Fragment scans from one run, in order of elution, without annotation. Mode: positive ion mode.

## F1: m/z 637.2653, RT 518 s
[491.2432,34%],[492.2482,14%],[501.2266,11%]
[502.2338,6%],[503.2119,4%],[505.2585,7%]
[506.2596,4%],[535.2333,9%],[536.2366,5%]
[550.2567,64%],[551.2610,33%],[552.2631,9%]
[563.2291,10%],[637.2650,100%]

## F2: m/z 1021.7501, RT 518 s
[163.1136,3%],[294.2108,5%],[323.2225,5%]
[750.5483,4%],[809.5806,11%],[810.5785,4%]
[811.5918,4%],[961.7402,3%],[1019.7520,4%]
[1021.7487,100%]

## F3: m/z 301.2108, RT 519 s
[149.1343,3%],[187.1660,3%],[239.2366,3%]
[240.2408,17%],[251.1161,8%],[257.2500,22%]
[258.2502,75%],[259.2536,22%],[276.2599,17%]
[301.2100,100%]

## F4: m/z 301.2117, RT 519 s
[95.0847,4%],[103.0770,4%],[124.1242,3%]
[239.2372,4%],[240.2396,22%],[241.2438,5%]
[257.2483,26%],[258.2502,71%],[259.2529,20%]
[275.2570,5%],[276.2616,19%],[277.2651,4%]
[285.2439,4%],[301.2118,100%]

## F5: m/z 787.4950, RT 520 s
[117.0940,2%],[145.0475,2%],[185.0426,3%]
[245.1469,2%],[307.1909,2%],[309.2377,3%]
[333.2453,2%],[471.2945,3%],[493.2752,18%]
[494.2796,6%],[535.2848,9%],[536.2935,3%]
[785.4847,4%],[787.4968,100%]

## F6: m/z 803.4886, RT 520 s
[301.0881,11%],[373.1086,13%],[385.1830,13%]
[441.1741,10%],[457.2018,13%],[493.2769,21%]
[552.2895,10%],[565.2971,14%],[579.3063,11%]
[636.3814,13%],[665.3851,8%],[785.4785,13%]
[801.4716,14%],[803.4891,100%]

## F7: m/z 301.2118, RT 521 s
[103.0750,5%],[137.1316,3%],[202.1907,3%]
[239.2352,4%],[240.2434,15%],[257.2480,19%]
[258.2516,79%],[259.2567,12%],[276.2596,18%]
[277.2675,4%],[299.3216,3%],[301.2120,100%]

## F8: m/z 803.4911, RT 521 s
[243.0850,7%],[301.0892,12%],[373.1090,13%]
[385.1828,9%],[441.1718,7%],[493.2767,25%]
[494.2777,6%],[552.2914,8%],[565.2971,15%]
[636.3833,16%],[665.3911,6%],[785.4783,10%]
[786.4833,10%],[803.4917,100%]

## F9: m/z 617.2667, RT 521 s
[491.2053,12%],[507.2340,17%],[537.2520,12%]
[539.2417,100%],[540.2441,39%],[542.7435,20%]
[543.2398,24%],[564.2278,15%],[567.2556,25%]
[573.7568,28%],[587.7624,15%],[615.2576,43%]
[615.4290,13%],[617.2684,79%]

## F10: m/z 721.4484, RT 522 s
[142.9354,6%],[157.1017,10%],[175.1345,7%]
[231.1609,6%],[233.1730,5%],[275.1623,15%]
[285.2428,5%],[469.2736,28%],[470.2810,8%]
[493.2400,8%],[719.3088,6%],[719.4314,8%]
[719.5270,7%],[721.4498,100%]

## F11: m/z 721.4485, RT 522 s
[157.1243,4%],[161.1167,9%],[189.1648,5%]
[211.2082,8%],[286.2476,7%],[291.2063,6%]
[309.2056,6%],[469.2759,25%],[470.2850,13%]
[493.2434,16%],[651.4190,4%],[719.4023,8%]
[719.5350,6%],[721.4468,100%]

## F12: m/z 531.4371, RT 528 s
[405.2026,12%],[433.2011,30%],[434.2462,30%]
[435.2550,86%],[447.2178,86%],[461.2296,30%]
[461.2693,13%],[462.2453,12%],[463.2841,14%]
[505.2574,11%],[506.2296,31%],[507.2737,100%]
[529.4050,36%],[531.4369,18%]

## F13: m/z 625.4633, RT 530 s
[201.1322,7%],[351.9586,9%],[371.9692,8%]
[393.9721,12%],[457.9766,8%],[478.9933,8%]
[521.2484,7%],[538.2552,9%],[540.0013,16%]
[558.0096,11%],[583.2452,8%],[622.0269,100%]
[623.0316,30%],[625.4615,27%]

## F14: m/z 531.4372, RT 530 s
[405.2070,14%],[420.2283,9%],[433.2032,29%]
[434.2466,39%],[435.2534,89%],[447.2168,100%]
[448.2680,10%],[461.2346,23%],[463.2840,12%]
[506.2303,36%],[507.2759,95%],[520.2535,7%]
[529.4073,27%],[531.4371,17%]

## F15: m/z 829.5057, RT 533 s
[301.0881,10%],[315.1068,11%],[333.2007,9%]
[371.1663,9%],[385.1831,10%],[519.2910,30%]
[520.2940,10%],[591.3154,19%],[592.3128,9%]
[633.3590,11%],[701.4214,12%],[702.4294,9%]
[827.4895,10%],[829.5059,100%]

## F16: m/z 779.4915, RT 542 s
[185.0430,14%],[201.0367,12%],[285.2401,9%]
[301.0897,25%],[315.1044,11%],[349.2334,12%]
[373.1097,16%],[385.1825,12%],[469.2774,27%]
[470.2770,9%],[541.2980,23%],[641.3849,10%]
[761.4799,14%],[779.4896,100%]

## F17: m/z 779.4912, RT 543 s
[185.0424,10%],[285.2426,7%],[301.0898,21%]
[302.0937,6%],[349.2373,8%],[373.1100,17%]
[385.1822,15%],[469.2766,25%],[470.2795,10%]
[541.2978,20%],[542.3010,8%],[761.4781,9%]
[762.4844,8%],[779.4915,100%]

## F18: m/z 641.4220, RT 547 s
[285.2430,16%],[422.2423,7%],[451.2142,7%]
[452.2162,8%],[465.2276,11%],[466.2335,10%]
[479.3710,12%],[508.2781,11%],[535.2715,11%]
[536.2724,8%],[537.2476,8%],[552.2712,17%]
[579.2582,9%],[639.2823,100%]

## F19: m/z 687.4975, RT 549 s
[143.1051,5%],[203.1659,5%],[219.1605,5%]
[233.1730,8%],[325.8872,7%],[447.2915,12%]
[469.2748,10%],[491.3177,11%],[535.3386,5%]
[549.3588,7%],[651.4177,8%],[666.5064,5%]
[685.3712,10%],[687.5012,100%]

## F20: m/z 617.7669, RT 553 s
[117.0903,62%],[175.1343,56%],[221.1154,57%]
[233.1802,39%],[295.1978,38%],[445.2687,45%]
[447.2802,57%],[477.9854,40%],[505.3496,41%]
[539.2377,52%],[565.2422,76%],[566.2435,69%]
[567.2575,100%],[610.2828,39%]

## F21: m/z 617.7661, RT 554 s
[175.1313,43%],[186.1161,38%],[331.9531,25%]
[353.2597,31%],[391.2751,38%],[433.2782,53%]
[540.0020,74%],[558.0151,32%],[563.3888,27%]
[565.2475,100%],[566.2415,43%],[567.2532,34%]
[605.3871,26%],[617.7654,56%]

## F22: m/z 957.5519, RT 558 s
[285.2164,4%],[286.2237,5%],[309.2423,18%]
[310.2457,8%],[311.2516,5%],[350.2495,4%]
[611.4667,7%],[612.4739,8%],[655.3311,16%]
[656.3292,7%],[705.3505,4%],[706.3632,4%]
[953.5939,7%],[957.5548,100%]

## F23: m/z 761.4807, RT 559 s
[131.0880,7%],[135.1191,7%],[180.0847,7%]
[271.2423,7%],[286.2486,6%],[311.2571,17%]
[315.1947,8%],[371.2484,8%],[469.2738,22%]
[497.3188,6%],[533.2758,8%],[545.4192,10%]
[585.4447,12%],[761.4811,100%]

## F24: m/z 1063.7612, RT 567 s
[107.0840,5%],[121.1018,5%],[123.1171,4%]
[149.1299,4%],[185.1320,4%],[301.2171,4%]
[311.2177,4%],[791.5509,4%],[851.5875,6%]
[1003.7458,7%],[1004.7390,5%],[1047.8033,4%]
[1061.7891,7%],[1063.7617,100%]

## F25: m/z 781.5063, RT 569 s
[185.0422,7%],[315.1069,9%],[371.1669,11%]
[373.1088,12%],[469.2777,25%],[541.2980,23%]
[555.3128,9%],[597.3588,10%],[693.4151,28%]
[694.4174,11%],[763.4944,9%],[764.4972,7%]
[779.4915,25%],[781.5078,100%]

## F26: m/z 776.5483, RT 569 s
[261.2209,36%],[269.1725,24%],[285.2427,100%]
[335.2558,33%],[469.2753,27%],[479.3734,52%]
[480.3775,33%],[541.2981,31%],[563.4664,65%]
[584.5235,26%],[651.4220,32%],[684.3990,25%]
[693.4189,64%],[776.5546,43%]

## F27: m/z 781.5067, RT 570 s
[285.2417,9%],[301.0904,20%],[373.1108,13%]
[469.2762,38%],[470.2836,11%],[541.2980,27%]
[542.2999,10%],[597.3612,9%],[693.4177,51%]
[694.4198,19%],[763.4952,9%],[764.4964,9%]
[779.4880,16%],[781.5058,100%]

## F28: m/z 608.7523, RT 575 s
[117.0917,31%],[175.1324,49%],[179.1168,49%]
[187.1627,18%],[219.1621,27%],[266.1970,38%]
[375.2365,18%],[433.2833,22%],[491.3129,28%]
[492.3274,23%],[547.2651,100%],[548.2720,37%]
[549.3605,22%],[603.4067,22%]

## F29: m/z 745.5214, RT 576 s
[179.1132,5%],[285.2424,13%],[313.2727,12%]
[351.2580,6%],[585.4585,5%],[742.4478,6%]
[743.4919,7%],[745.5226,100%]

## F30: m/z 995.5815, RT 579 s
[163.1107,8%],[177.1266,9%],[257.1910,12%]
[275.2005,46%],[276.2003,13%],[293.2093,20%]
[294.2141,8%],[487.2891,18%],[509.3035,9%]
[511.3020,12%],[779.4910,47%],[780.4947,26%]
[781.4949,8%],[995.5811,100%]

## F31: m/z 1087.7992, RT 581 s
[161.1304,1%],[185.1319,1%],[275.2009,2%]
[293.2097,1%],[611.9310,1%],[749.5503,2%]
[809.5708,2%],[810.5759,1%],[811.5727,1%]
[1027.7690,2%],[1028.7739,1%],[1066.7881,1%]
[1085.7683,1%],[1087.7970,100%]

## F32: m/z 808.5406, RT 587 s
[103.0770,24%],[117.0939,24%],[157.1257,26%]
[313.2752,29%],[361.2274,23%],[575.2439,25%]
[679.4050,44%],[680.4432,27%],[753.4855,30%]
[761.4799,35%],[805.4994,52%],[806.0847,43%]
[806.2261,42%],[808.5305,100%]

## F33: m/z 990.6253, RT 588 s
[163.1118,18%],[177.1260,15%],[195.1383,15%]
[257.1907,12%],[275.2005,100%],[276.2040,15%]
[285.2395,13%],[293.2112,54%],[294.2120,12%]
[411.2338,14%],[491.2915,12%],[509.3042,26%]
[510.3057,14%],[779.4886,13%]

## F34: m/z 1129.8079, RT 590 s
[277.1989,5%],[317.2433,6%],[474.3193,3%]
[852.5991,5%],[1069.7854,6%],[1127.7930,15%]
[1129.8074,100%]

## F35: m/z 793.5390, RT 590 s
[103.0730,35%],[117.0895,35%],[173.1165,33%]
[175.1324,34%],[219.1588,39%],[255.1868,34%]
[333.2422,39%],[475.2882,40%],[517.2762,100%]
[518.2795,41%],[561.3511,33%],[637.4124,52%]
[651.4394,55%],[791.5183,47%]

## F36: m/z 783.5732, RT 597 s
[219.1590,6%],[301.1407,11%],[309.2328,4%]
[313.2740,6%],[387.1262,4%],[393.2972,100%]
[394.2997,20%],[413.2656,44%],[413.3309,4%]
[414.2694,6%],[415.2732,4%],[589.4785,7%]
[653.3940,4%],[781.4980,4%]

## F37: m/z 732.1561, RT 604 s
[231.1579,17%],[233.1720,15%],[259.1691,16%]
[299.1839,16%],[389.2514,17%],[491.3193,17%]
[505.3344,17%],[607.4001,28%],[651.4286,18%]
[709.4659,44%],[729.8303,22%],[730.1730,41%]
[730.5052,20%],[732.1567,100%]

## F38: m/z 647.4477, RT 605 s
[117.0931,15%],[161.1163,17%],[175.1332,13%]
[186.1237,9%],[215.1477,13%],[254.1003,19%]
[371.2455,8%],[433.2771,8%],[447.2929,13%]
[491.3196,7%],[563.3713,7%],[619.3963,8%]
[621.4111,7%],[645.4896,100%]

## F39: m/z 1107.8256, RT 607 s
[147.1163,19%],[189.1666,20%],[203.1426,18%]
[275.2001,24%],[293.2115,18%],[619.5082,24%]
[637.5188,28%],[811.5913,20%],[829.6022,22%]
[1089.8108,19%],[1090.8263,18%],[1103.7946,24%]
[1104.7955,23%],[1107.8208,100%]

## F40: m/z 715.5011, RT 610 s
[175.1340,22%],[233.1739,21%],[257.2108,100%]
[258.2144,23%],[261.2216,23%],[335.2563,49%]
[336.2605,25%],[433.2734,23%],[441.2431,23%]
[505.3298,27%],[517.4173,37%],[535.4336,39%]
[549.3621,25%],[651.4254,26%]

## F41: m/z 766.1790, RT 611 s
[115.0756,28%],[175.1313,32%],[433.2770,47%]
[447.2881,24%],[549.3598,30%],[587.4609,23%]
[593.3870,43%],[651.4253,42%],[709.4657,28%]
[758.1848,23%],[763.8555,51%],[764.1978,51%]
[764.5209,37%],[766.1787,100%]

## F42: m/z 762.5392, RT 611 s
[117.0917,80%],[161.1179,61%],[175.1342,89%]
[389.2522,60%],[433.2769,74%],[447.2919,63%]
[491.3195,70%],[505.3320,72%],[535.3370,66%]
[549.3607,68%],[607.3997,88%],[651.4260,97%]
[709.4671,100%],[762.5399,67%]

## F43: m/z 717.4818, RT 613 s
[117.0926,37%],[175.1333,51%],[295.1985,65%]
[375.2348,51%],[447.2935,52%],[505.3336,46%]
[549.3691,46%],[607.4009,42%],[621.4041,49%]
[651.4234,56%],[709.4651,68%],[715.1639,46%]
[715.4937,62%],[717.4827,100%]

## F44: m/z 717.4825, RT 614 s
[175.1338,24%],[285.2429,31%],[433.2790,27%]
[447.2932,31%],[491.3224,32%],[505.3325,26%]
[563.3782,29%],[665.4440,28%],[709.4811,27%]
[709.8148,28%],[715.1539,35%],[715.4928,31%]
[715.8254,39%],[717.4818,100%]

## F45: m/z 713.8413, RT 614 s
[117.0903,93%],[179.1163,50%],[285.2422,56%]
[307.2241,50%],[447.2944,50%],[549.3601,70%]
[561.3610,44%],[563.3757,55%],[607.4014,61%]
[651.4248,91%],[665.4455,49%],[666.4466,44%]
[708.1687,52%],[709.4716,100%]

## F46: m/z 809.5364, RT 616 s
[117.0920,18%],[157.1219,14%],[161.1170,16%]
[175.1330,14%],[301.0916,14%],[315.1016,17%]
[497.3083,23%],[569.3322,21%],[607.4060,14%]
[651.4263,17%],[721.4468,25%],[767.5049,14%]
[791.5344,16%],[809.5355,100%]

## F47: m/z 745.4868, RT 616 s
[117.0920,11%],[161.1158,9%],[179.1158,8%]
[433.2762,9%],[447.2921,9%],[467.2615,17%]
[468.2615,8%],[491.3215,8%],[493.2797,20%]
[519.2905,13%],[549.3568,8%],[607.4028,8%]
[709.4738,9%],[745.4846,100%]

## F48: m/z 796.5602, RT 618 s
[115.0756,51%],[117.0928,61%],[161.1162,64%]
[175.1341,100%],[179.1125,47%],[313.2038,47%]
[491.3166,54%],[493.2763,46%],[536.3461,45%]
[549.3625,52%],[563.3747,46%],[593.3856,44%]
[651.4257,99%],[792.5469,47%]

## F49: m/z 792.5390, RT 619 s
[143.1078,47%],[147.1033,60%],[161.1183,51%]
[173.1183,52%],[175.1329,52%],[205.1431,47%]
[219.1594,58%],[233.1738,57%],[251.1851,52%]
[309.2407,100%],[375.2379,50%],[549.3585,53%]
[593.3936,67%],[709.4642,65%]

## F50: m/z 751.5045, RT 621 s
[117.0910,16%],[161.1178,17%],[433.2780,17%]
[447.2909,20%],[491.3222,19%],[505.3339,16%]
[563.3759,17%],[593.3895,16%],[607.4024,17%]
[665.4437,19%],[749.1796,34%],[749.5154,42%]
[749.8535,27%],[751.5034,100%]

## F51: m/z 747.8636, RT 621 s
[115.0749,21%],[117.0909,15%],[175.1332,16%]
[219.1602,13%],[389.2498,11%],[447.2915,17%]
[549.3589,19%],[651.4291,15%],[665.4391,16%]
[666.4363,11%],[723.4890,14%],[743.8396,16%]
[745.4822,100%],[747.8636,12%]

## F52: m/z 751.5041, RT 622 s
[117.0917,18%],[175.1321,21%],[389.2502,18%]
[433.2758,15%],[447.2914,19%],[549.3615,18%]
[607.4034,20%],[665.4459,21%],[709.4742,16%]
[743.5067,18%],[749.1834,40%],[749.5139,34%]
[749.8486,26%],[751.5037,100%]

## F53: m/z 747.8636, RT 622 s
[103.0766,30%],[115.0758,26%],[117.0930,42%]
[161.1183,27%],[175.1323,43%],[389.2509,26%]
[433.2770,36%],[447.2939,26%],[505.3365,37%]
[549.3597,43%],[651.4312,32%],[665.4490,36%]
[745.4866,100%],[747.8655,32%]

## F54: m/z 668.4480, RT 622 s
[117.0948,18%],[157.1017,25%],[175.1320,20%]
[186.1239,20%],[237.1545,18%],[389.2491,17%]
[447.2924,22%],[491.3176,22%],[505.3404,25%]
[561.3607,24%],[563.3747,24%],[593.3832,20%]
[666.4588,18%],[668.4445,100%]

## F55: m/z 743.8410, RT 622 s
[108.0872,48%],[115.0760,57%],[157.1247,53%]
[161.1197,76%],[173.1174,100%],[175.1324,73%]
[233.1722,71%],[317.1954,51%],[375.2373,76%]
[447.2946,49%],[492.3278,67%],[549.3621,65%]
[607.4032,52%],[651.4232,54%]

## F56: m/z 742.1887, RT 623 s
[101.0586,62%],[115.0744,54%],[117.0913,69%]
[173.1169,61%],[175.1321,100%],[219.1584,71%]
[277.1954,65%],[311.2557,79%],[549.3601,68%]
[561.4521,54%],[607.3956,85%],[651.4237,60%]
[665.4425,87%],[709.4651,55%]

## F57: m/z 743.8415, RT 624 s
[115.0755,86%],[117.0912,89%],[161.1174,93%]
[175.1326,78%],[233.1752,72%],[311.2559,75%]
[335.2571,100%],[433.2748,78%],[467.2623,78%]
[505.3322,73%],[561.4464,87%],[607.4005,86%]
[665.4464,85%],[709.4680,77%]

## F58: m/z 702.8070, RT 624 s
[117.0902,51%],[175.1317,27%],[179.1179,34%]
[244.1638,27%],[505.3341,56%],[563.3719,26%]
[593.3923,26%],[607.4031,28%],[621.4156,45%]
[679.4590,26%],[695.4637,35%],[700.8167,40%]
[701.1497,28%],[702.8018,100%]

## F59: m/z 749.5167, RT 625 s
[117.0930,38%],[233.1733,24%],[389.2508,26%]
[491.3155,23%],[505.3304,23%],[549.3607,33%]
[607.4036,27%],[651.4273,24%],[709.4686,20%]
[745.4865,91%],[746.4896,64%],[747.4964,35%]
[747.8605,26%],[749.5162,100%]

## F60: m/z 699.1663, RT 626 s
[117.0918,94%],[173.1159,61%],[175.1310,100%]
[208.1374,63%],[389.2491,78%],[447.2914,70%]
[491.3212,92%],[505.3362,73%],[549.3620,90%]
[563.3740,91%],[607.4036,80%],[621.4110,69%]
[665.4495,72%],[695.1425,59%]

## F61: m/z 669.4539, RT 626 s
[175.1311,5%],[186.1257,7%],[257.2051,6%]
[285.2401,7%],[389.2487,7%],[433.2781,5%]
[441.2461,11%],[447.2895,6%],[469.2746,22%]
[470.2804,6%],[505.3354,9%],[563.3763,6%]
[621.4232,5%],[669.4549,100%]

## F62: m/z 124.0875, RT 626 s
[107.0635,5%],[124.0865,100%]

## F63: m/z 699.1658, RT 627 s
[117.0932,62%],[175.1330,55%],[433.2773,69%]
[447.2942,97%],[491.3204,54%],[505.3331,100%]
[549.3599,63%],[563.3744,68%],[607.4019,61%]
[619.3975,57%],[621.4188,65%],[665.4404,69%]
[695.1427,47%],[699.1580,47%]

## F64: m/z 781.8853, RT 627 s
[117.0910,64%],[161.1181,63%],[175.1319,100%]
[219.1600,52%],[233.1735,70%],[389.2516,69%]
[491.3165,75%],[535.3472,56%],[549.3599,83%]
[593.3871,51%],[607.3997,63%],[709.4667,53%]
[723.4825,71%],[781.8880,100%]

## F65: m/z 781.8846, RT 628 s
[115.0750,99%],[175.1316,89%],[233.1747,91%]
[433.2751,86%],[491.3223,70%],[505.3302,78%]
[549.3666,67%],[651.4260,96%],[665.4404,100%]
[709.4695,94%],[753.4947,67%],[767.5133,83%]
[776.2070,68%],[781.8847,92%]

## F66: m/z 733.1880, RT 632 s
[117.0917,59%],[161.1179,58%],[375.2341,60%]
[447.2945,89%],[491.3176,79%],[505.3335,56%]
[549.3585,70%],[563.3729,53%],[607.4001,100%]
[621.4146,68%],[651.4263,53%],[729.1656,58%]
[731.4936,79%],[733.1891,66%]

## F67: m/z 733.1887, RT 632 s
[117.0924,74%],[233.1743,60%],[389.2506,50%]
[447.2913,65%],[505.3358,100%],[549.3621,81%]
[563.3711,75%],[607.4029,75%],[621.4165,59%]
[651.4252,54%],[709.4651,62%],[727.5153,50%]
[731.4905,71%],[733.1879,87%]

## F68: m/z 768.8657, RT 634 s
[173.1175,30%],[175.1331,31%],[261.2200,35%]
[309.2434,75%],[310.2449,31%],[335.2564,33%]
[336.2622,30%],[493.2772,48%],[549.3593,45%]
[569.4517,37%],[587.4661,100%],[588.4706,38%]
[607.4041,45%],[709.4709,35%]

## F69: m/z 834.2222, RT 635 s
[117.0900,18%],[179.1181,14%],[433.2766,18%]
[477.2992,20%],[491.3180,20%],[549.3569,14%]
[607.3986,15%],[651.4321,16%],[695.4575,16%]
[753.4942,16%],[831.9061,32%],[832.2370,45%]
[832.5732,49%],[834.2248,100%]

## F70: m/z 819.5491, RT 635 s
[117.0910,17%],[161.1158,19%],[175.1329,16%]
[375.2342,16%],[433.2761,17%],[491.3155,21%]
[607.3988,33%],[665.4456,17%],[709.4705,17%]
[811.5405,22%],[817.2313,52%],[817.5640,54%]
[817.8943,54%],[819.5474,100%]

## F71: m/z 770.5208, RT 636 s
[117.0930,48%],[161.1172,40%],[173.1179,36%]
[175.1315,70%],[335.2571,44%],[389.2526,48%]
[433.2751,37%],[491.3147,44%],[505.3406,32%]
[651.4275,31%],[767.5267,38%],[768.5286,47%]
[768.8585,61%],[770.5112,100%]

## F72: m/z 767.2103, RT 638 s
[117.0908,50%],[161.1165,75%],[175.1316,85%]
[233.1737,49%],[433.2794,49%],[505.3315,79%]
[549.3628,60%],[607.4033,100%],[665.4415,47%]
[709.4708,67%],[723.4899,48%],[761.5413,63%]
[765.5124,51%],[767.2093,50%]

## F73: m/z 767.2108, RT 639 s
[161.1156,65%],[175.1330,63%],[389.2527,52%]
[433.2778,79%],[447.2938,67%],[491.3178,75%]
[549.3606,100%],[563.3770,70%],[651.4296,87%]
[665.4414,66%],[723.4833,60%],[763.1786,65%]
[765.5061,73%],[767.2191,96%]

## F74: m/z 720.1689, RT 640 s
[117.0908,98%],[161.1167,49%],[173.1198,61%]
[175.1339,66%],[283.2282,97%],[311.2562,72%]
[375.2361,53%],[448.2970,49%],[495.2978,77%]
[549.3621,59%],[716.8140,96%],[717.1450,79%]
[717.4785,59%],[720.1643,100%]

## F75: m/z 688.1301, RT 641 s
[117.0902,34%],[175.1302,29%],[186.1242,23%]
[389.2520,26%],[447.2952,44%],[505.3362,47%]
[563.3775,30%],[607.4036,25%],[621.4162,22%]
[665.4376,20%],[679.4594,28%],[685.8108,44%]
[686.1441,50%],[688.1296,100%]

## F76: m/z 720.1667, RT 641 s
[117.0920,69%],[173.1189,61%],[175.1327,100%]
[186.1235,63%],[311.2546,64%],[447.2948,56%]
[505.3389,55%],[549.3611,56%],[563.3750,65%]
[665.4402,59%],[716.8115,58%],[717.1492,56%]
[717.4893,59%],[720.1691,81%]

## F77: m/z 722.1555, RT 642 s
[117.0920,25%],[161.1170,29%],[173.1181,29%]
[186.1217,27%],[233.1717,30%],[313.2722,43%]
[491.3188,28%],[505.3312,37%],[563.3730,37%]
[564.3796,25%],[607.4055,25%],[719.8354,48%]
[720.1621,29%],[722.1498,100%]

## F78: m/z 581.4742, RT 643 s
[254.2779,2%],[535.3472,2%],[579.3425,3%]
[579.4496,3%],[581.4733,100%]

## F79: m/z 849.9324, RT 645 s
[115.0749,68%],[147.1010,62%],[175.1329,100%]
[433.2736,62%],[447.2901,63%],[491.3208,75%]
[549.3631,77%],[579.3715,64%],[607.4004,89%]
[651.4196,58%],[709.4634,61%],[767.5117,53%]
[846.5828,62%],[849.9367,64%]

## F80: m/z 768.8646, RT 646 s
[117.0910,27%],[175.1331,24%],[389.2518,25%]
[433.2762,25%],[447.2949,25%],[491.3213,29%]
[505.3336,23%],[549.3601,30%],[607.4025,26%]
[665.4435,24%],[709.4709,22%],[763.1882,26%]
[767.2101,32%],[768.8641,100%]

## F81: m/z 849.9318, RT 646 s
[117.0912,76%],[175.1322,88%],[179.1173,68%]
[433.2745,88%],[491.3138,64%],[549.3632,98%]
[593.3886,77%],[607.4048,60%],[651.4313,62%]
[665.4430,77%],[709.4714,58%],[767.5027,59%]
[811.5344,61%],[849.9340,100%]

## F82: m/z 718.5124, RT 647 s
[117.0919,72%],[175.1322,81%],[285.2421,100%]
[389.2499,47%],[447.2932,56%],[491.3189,50%]
[505.3326,87%],[549.3604,57%],[563.3744,67%]
[607.4034,67%],[621.4163,50%],[665.4447,64%]
[714.4916,74%],[716.8127,52%]

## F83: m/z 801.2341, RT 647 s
[117.0926,98%],[161.1175,77%],[175.1331,76%]
[433.2785,69%],[491.3182,67%],[549.3617,76%]
[607.4016,77%],[651.4297,75%],[709.4713,75%]
[723.4954,78%],[767.5112,71%],[797.5226,89%]
[798.5201,100%],[801.2349,98%]

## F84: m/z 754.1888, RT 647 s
[117.0915,79%],[161.1174,65%],[175.1335,100%]
[219.1571,54%],[375.2333,64%],[491.3174,55%]
[505.3301,57%],[549.3600,81%],[621.4110,61%]
[750.8284,90%],[751.1729,78%],[751.4999,68%]
[751.8358,59%],[754.1815,79%]

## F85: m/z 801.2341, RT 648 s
[117.0917,81%],[161.1164,63%],[175.1320,56%]
[433.2789,74%],[447.2934,76%],[491.3168,65%]
[505.3361,80%],[607.4026,72%],[651.4276,79%]
[665.4457,86%],[709.4706,74%],[797.5179,100%]
[799.5297,96%],[801.2373,90%]

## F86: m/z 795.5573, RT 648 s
[115.0774,58%],[161.1190,67%],[173.1152,72%]
[175.1328,81%],[230.1518,75%],[233.1725,100%]
[335.2568,75%],[447.2912,65%],[491.3203,58%]
[549.3607,72%],[621.4223,61%],[665.4454,98%]
[709.4675,67%],[767.5101,60%]

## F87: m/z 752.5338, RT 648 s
[117.0906,97%],[161.1174,93%],[375.2384,83%]
[389.2513,64%],[491.3195,81%],[549.3601,96%]
[563.3749,69%],[607.4049,100%],[608.4092,60%]
[665.4490,90%],[709.4653,81%],[748.5038,63%]
[750.8323,98%],[752.5385,71%]

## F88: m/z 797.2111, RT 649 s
[115.0752,82%],[117.0920,66%],[147.1018,56%]
[173.1172,93%],[175.1336,100%],[219.1575,63%]
[389.2504,57%],[433.2740,62%],[549.3591,60%]
[593.3892,62%],[607.3999,57%],[651.4292,63%]
[709.4628,60%],[767.5079,63%]

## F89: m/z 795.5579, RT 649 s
[147.1027,80%],[161.1160,83%],[173.1185,100%]
[175.1337,63%],[331.2086,62%],[389.2533,68%]
[433.2763,55%],[491.3186,85%],[492.3252,61%]
[549.3617,88%],[637.4202,67%],[651.4277,51%]
[665.4442,63%],[767.5151,64%]

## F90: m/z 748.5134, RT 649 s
[103.0791,48%],[115.0743,48%],[117.0912,100%]
[161.1171,70%],[175.1338,90%],[233.1732,78%]
[237.1568,49%],[447.2911,55%],[593.3856,45%]
[607.4094,60%],[651.4197,44%],[665.4471,83%]
[723.4849,67%],[745.4778,58%]

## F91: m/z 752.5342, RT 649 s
[161.1190,55%],[175.1309,83%],[186.1241,57%]
[389.2500,100%],[491.3159,73%],[505.3358,78%]
[549.3563,61%],[563.3777,68%],[665.4463,64%]
[723.4819,69%],[748.5114,56%],[749.5048,71%]
[750.8305,82%],[752.5319,67%]

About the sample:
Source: Cyanobacteria
MS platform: maXis
Title: Cyanobacteria Plate 32 33 34
Accession: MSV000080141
